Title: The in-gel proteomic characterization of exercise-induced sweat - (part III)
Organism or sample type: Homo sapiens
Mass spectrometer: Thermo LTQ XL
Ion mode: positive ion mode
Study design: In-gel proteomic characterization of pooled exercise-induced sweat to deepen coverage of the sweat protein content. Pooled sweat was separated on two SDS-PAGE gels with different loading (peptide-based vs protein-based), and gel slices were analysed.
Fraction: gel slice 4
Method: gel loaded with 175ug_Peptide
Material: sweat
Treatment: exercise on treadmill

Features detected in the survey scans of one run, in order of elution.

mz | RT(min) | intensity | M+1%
499.262 | 19.57 | 5.6e3 | -
1476.135 | 19.57 | 3.0e3 | -
520.286 | 19.67 | 6.9e3 | -
606.216 | 19.67 | 4.8e3 | -
493.245 | 19.67 | 3.8e3 | -
515.313 | 19.80 | 4.5e3 | -
626.201 | 19.80 | 4.3e3 | -
510.221 | 19.80 | 2.8e3 | -
367.210 | 19.90 | 5.0e3 | -
572.352 | 19.90 | 4.2e3 | -
613.251 | 19.90 | 3.9e3 | -
831.422 | 19.90 | 3.5e3 | -
705.216 | 20.00 | 6.6e3 | -
803.427 | 20.00 | 6.3e3 | -
603.372 | 20.00 | 5.2e3 | -
677.265 | 20.00 | 5.2e3 | -
679.389 | 20.00 | 4.3e3 | -
531.199 | 20.00 | 3.6e3 | -
682.234 | 20.00 | 2.6e3 | -
581.277 | 20.12 | 7.1e3 | -
611.236 | 20.12 | 6.6e3 | -
590.224 | 20.12 | 6.2e3 | -
673.287 | 20.12 | 5.9e3 | -
607.197 | 20.12 | 3.6e3 | -
651.245 | 20.12 | 3.0e3 | -
835.183 | 20.27 | 4.1e3 | -
1596.327 | 20.38 | 6.9e3 | -
580.254 | 20.38 | 6.3e3 | -
479.256 | 20.38 | 4.0e3 | -
1196.994 | 20.38 | 4.0e3 | -
561.271 | 20.53 | 4.9e3 | -
515.348 | 20.53 | 4.4e3 | -
428.226 | 20.53 | 3.8e3 | -
368.193 | 20.53 | 3.7e3 | -
519.302 | 20.63 | 6.4e3 | -
568.242 | 20.63 | 6.2e3 | -
498.304 | 20.63 | 6.2e3 | -
653.282 | 20.63 | 5.4e3 | -
690.256 | 20.63 | 4.5e3 | -
638.255 | 20.63 | 4.4e3 | -
657.259 | 20.63 | 4.2e3 | -
579.301 | 20.63 | 3.5e3 | -
380.228 | 20.63 | 3.1e3 | -
358.890 | 20.63 | 2.4e3 | -
655.283 | 20.74 | 5.4e3 | -
616.273 | 20.74 | 3.7e3 | -
382.215 | 20.74 | 1.9e3 | -
360.029 | 20.89 | 3.9e3 | -
515.343 | 20.96 | 2.8e3 | -
509.286 | 20.96 | 1.5e3 | -
611.237 | 21.09 | 2.2e3 | -
571.250 | 21.17 | 4.9e3 | -
393.298 | 21.17 | 4.6e3 | -
1128.531 | 21.17 | 3.1e3 | -
732.401 | 21.27 | 7.2e3 | 35
400.985 | 21.27 | 5.3e3 | -
802.372 | 21.27 | 4.8e3 | -
413.267 | 21.32 | 4.1e3 | -
625.353 | 21.32 | 3.3e3 | -
677.391 | 21.32 | 1.7e3 | -
516.315 | 21.45 | 6.5e3 | -
496.288 | 21.53 | 2.8e3 | -
514.318 | 21.65 | 6.3e3 | -
929.508 | 21.65 | 3.3e3 | -
531.350 | 21.65 | 3.0e3 | -
592.235 | 21.65 | 2.9e3 | -
1258.992 | 21.68 | 6.0e3 | 91
908.530 | 21.68 | 3.9e3 | -
676.388 | 21.77 | 6.2e3 | -
780.409 | 21.77 | 6.2e3 | -
698.371 | 21.77 | 3.5e3 | -
830.410 | 21.90 | 3.0e3 | -
661.300 | 21.90 | 2.2e3 | -
1179.970 | 22.03 | 3.4e3 | -
731.334 | 22.19 | 6.1e3 | -
660.297 | 22.34 | 7.0e3 | -
1544.657 | 22.34 | 5.3e3 | 66
1016.414 | 22.34 | 5.1e3 | 83
690.246 | 22.34 | 4.7e3 | -
1706.710 | 22.34 | 4.1e3 | 80
854.359 | 22.34 | 3.0e3 | -
984.490 | 22.65 | 1.9e3 | -
1138.497 | 22.68 | 5.8e3 | 62
1015.911 | 22.69 | 6.7e3 | -
934.885 | 22.69 | 5.0e3 | 45
630.383 | 22.69 | 4.3e3 | -
360.915 | 22.69 | 3.0e3 | -
356.070 | 22.81 | 3.8e3 | -
352.872 | 22.81 | 1.8e3 | -
370.883 | 22.90 | 3.2e3 | -
582.286 | 22.90 | 3.1e3 | -
873.444 | 23.02 | 6.9e3 | -
1355.593 | 23.02 | 6.2e3 | -
652.340 | 23.02 | 3.3e3 | -
1121.464 | 23.18 | 5.5e3 | -
651.973 | 23.18 | 2.6e3 | -
447.186 | 23.33 | 5.4e3 | -
635.141 | 23.33 | 2.8e3 | -
460.040 | 23.48 | 4.9e3 | -
830.409 | 23.48 | 3.4e3 | -
1611.114 | 23.62 | 5.5e3 | -
1611.614 | 23.62 | 5.2e3 | -
508.026 | 23.62 | 5.1e3 | -
516.058 | 23.62 | 4.0e3 | -
734.332 | 23.62 | 3.3e3 | -
779.431 | 23.92 | 4.6e3 | -
380.970 | 23.92 | 4.2e3 | -
426.199 | 24.06 | 7.2e3 | -
460.010 | 24.06 | 6.4e3 | -
482.964 | 24.06 | 5.9e3 | -
530.294 | 24.06 | 5.8e3 | -
383.229 | 24.06 | 5.3e3 | -
547.894 | 24.06 | 4.0e3 | -
500.975 | 24.22 | 7.0e3 | -
453.049 | 24.22 | 5.3e3 | -
403.049 | 24.22 | 4.5e3 | -
506.050 | 24.22 | 4.3e3 | -
464.081 | 24.22 | 3.9e3 | -
733.329 | 24.37 | 6.4e3 | -
1187.500 | 24.37 | 5.3e3 | -
497.106 | 24.37 | 5.2e3 | -
379.906 | 24.37 | 4.5e3 | -
724.938 | 24.37 | 4.0e3 | -
808.353 | 24.37 | 3.5e3 | -
564.275 | 24.37 | 3.3e3 | -
503.974 | 24.37 | 2.8e3 | -
1163.505 | 24.52 | 6.6e3 | -
435.075 | 24.52 | 5.9e3 | -
385.005 | 24.52 | 4.4e3 | -
504.966 | 24.52 | 4.1e3 | -
486.992 | 24.52 | 3.0e3 | -
463.090 | 24.52 | 3.0e3 | -
517.935 | 24.67 | 7.1e3 | -
516.965 | 24.67 | 6.9e3 | -
461.032 | 24.67 | 6.4e3 | -
578.952 | 24.67 | 4.0e3 | -
429.944 | 24.67 | 3.4e3 | -
486.958 | 24.67 | 3.2e3 | -
524.952 | 24.82 | 6.6e3 | -
807.401 | 24.82 | 5.6e3 | -
447.972 | 24.82 | 5.6e3 | -
553.911 | 24.82 | 5.3e3 | -
472.983 | 24.82 | 5.3e3 | -
626.919 | 24.82 | 5.3e3 | -
475.966 | 24.82 | 3.6e3 | -
443.995 | 24.82 | 2.8e3 | -
443.056 | 24.90 | 7.2e3 | -
369.061 | 24.90 | 5.8e3 | -
657.976 | 24.90 | 5.5e3 | -
355.857 | 24.90 | 5.5e3 | -
594.981 | 24.90 | 5.4e3 | -
377.944 | 24.90 | 5.1e3 | -
532.937 | 24.90 | 4.7e3 | -
757.004 | 24.90 | 4.7e3 | -
496.980 | 24.90 | 4.1e3 | -
351.011 | 24.90 | 2.7e3 | -
501.000 | 25.02 | 7.2e3 | -
712.350 | 25.02 | 7.0e3 | -
397.172 | 25.02 | 7.0e3 | -
476.974 | 25.02 | 6.9e3 | -
479.967 | 25.02 | 6.6e3 | -
515.098 | 25.02 | 5.6e3 | -
475.002 | 25.02 | 3.0e3 | -
419.977 | 25.17 | 6.0e3 | -
740.082 | 25.17 | 4.6e3 | -
457.984 | 25.32 | 6.7e3 | -
480.988 | 25.32 | 6.0e3 | -
491.959 | 25.32 | 5.5e3 | -
457.928 | 25.32 | 5.1e3 | -
603.915 | 25.32 | 3.8e3 | -
505.893 | 25.32 | 3.4e3 | -
686.158 | 25.47 | 6.5e3 | -
629.022 | 25.47 | 6.1e3 | -
485.983 | 25.47 | 5.8e3 | -
567.117 | 25.47 | 5.4e3 | -
756.055 | 25.47 | 3.4e3 | -
467.978 | 25.62 | 6.9e3 | -
509.926 | 25.62 | 5.5e3 | -
446.021 | 25.62 | 5.2e3 | -
485.052 | 25.62 | 4.6e3 | -
806.342 | 25.76 | 7.2e3 | -
821.334 | 25.76 | 6.5e3 | -
814.096 | 25.76 | 6.1e3 | -
515.282 | 25.76 | 6.0e3 | -
846.482 | 25.76 | 4.9e3 | -
411.905 | 25.76 | 3.1e3 | -
394.932 | 25.90 | 4.9e3 | -
354.029 | 25.90 | 4.6e3 | -
617.131 | 25.90 | 3.8e3 | -
797.116 | 26.05 | 6.1e3 | -
605.352 | 26.05 | 5.1e3 | -
379.968 | 26.05 | 4.8e3 | -
393.059 | 26.20 | 6.3e3 | -
711.394 | 26.20 | 5.2e3 | -
444.025 | 26.35 | 7.2e3 | -
1126.159 | 26.35 | 5.7e3 | -
1382.654 | 26.65 | 4.9e3 | -
879.182 | 26.65 | 4.5e3 | -
859.428 | 26.81 | 6.5e3 | -
545.055 | 26.96 | 5.5e3 | -
